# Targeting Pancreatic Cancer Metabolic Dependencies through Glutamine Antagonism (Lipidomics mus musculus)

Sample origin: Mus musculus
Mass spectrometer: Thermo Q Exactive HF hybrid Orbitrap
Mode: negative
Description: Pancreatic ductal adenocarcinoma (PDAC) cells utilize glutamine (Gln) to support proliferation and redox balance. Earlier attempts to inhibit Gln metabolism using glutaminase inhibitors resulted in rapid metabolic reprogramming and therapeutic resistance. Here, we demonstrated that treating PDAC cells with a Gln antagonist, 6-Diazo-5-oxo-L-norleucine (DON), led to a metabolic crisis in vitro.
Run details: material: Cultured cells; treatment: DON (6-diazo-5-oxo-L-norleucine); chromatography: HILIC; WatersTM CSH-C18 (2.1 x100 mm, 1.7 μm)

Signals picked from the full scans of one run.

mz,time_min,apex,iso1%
712.493,10.67,8.1e3,55
734.536,10.67,7.7e3,47
1067.530,10.67,7.1e3,61
748.551,10.69,4.5e4,45
999.542,10.69,1.8e4,47
920.513,10.69,1.4e4,-
893.494,10.69,1.4e4,44
903.523,10.69,8.4e3,47
1081.545,10.69,6.3e3,79
840.577,10.71,2.5e4,53
792.577,10.71,9.2e3,48
845.556,10.75,1.0e4,46
720.499,10.82,1.8e4,-
798.567,10.84,2.7e4,54
736.493,10.84,7.4e3,54
847.535,10.84,5.3e3,71
776.546,10.91,3.8e4,46
507.381,10.91,5.6e3,-
457.988,10.91,5.3e3,-
953.538,10.93,2.3e4,69
1005.500,10.93,2.3e4,42
1025.513,10.93,1.5e4,67
1052.532,10.93,1.1e4,55
1103.529,10.93,7.1e3,-
1134.533,10.93,5.8e3,-
1049.557,10.95,4.9e4,63
970.528,10.95,4.3e4,40
943.511,10.95,4.0e4,44
1025.557,10.95,3.6e4,63
774.566,10.95,2.9e4,54
1035.541,10.95,2.8e4,68
919.509,10.95,2.7e4,-
946.529,10.95,2.0e4,61
1117.543,10.95,1.9e4,63
1011.541,10.95,1.9e4,51
983.519,10.95,1.8e4,38
1131.560,10.95,1.7e4,59
629.475,10.95,1.7e4,39
761.582,10.95,1.5e4,45
959.520,10.95,1.2e4,44
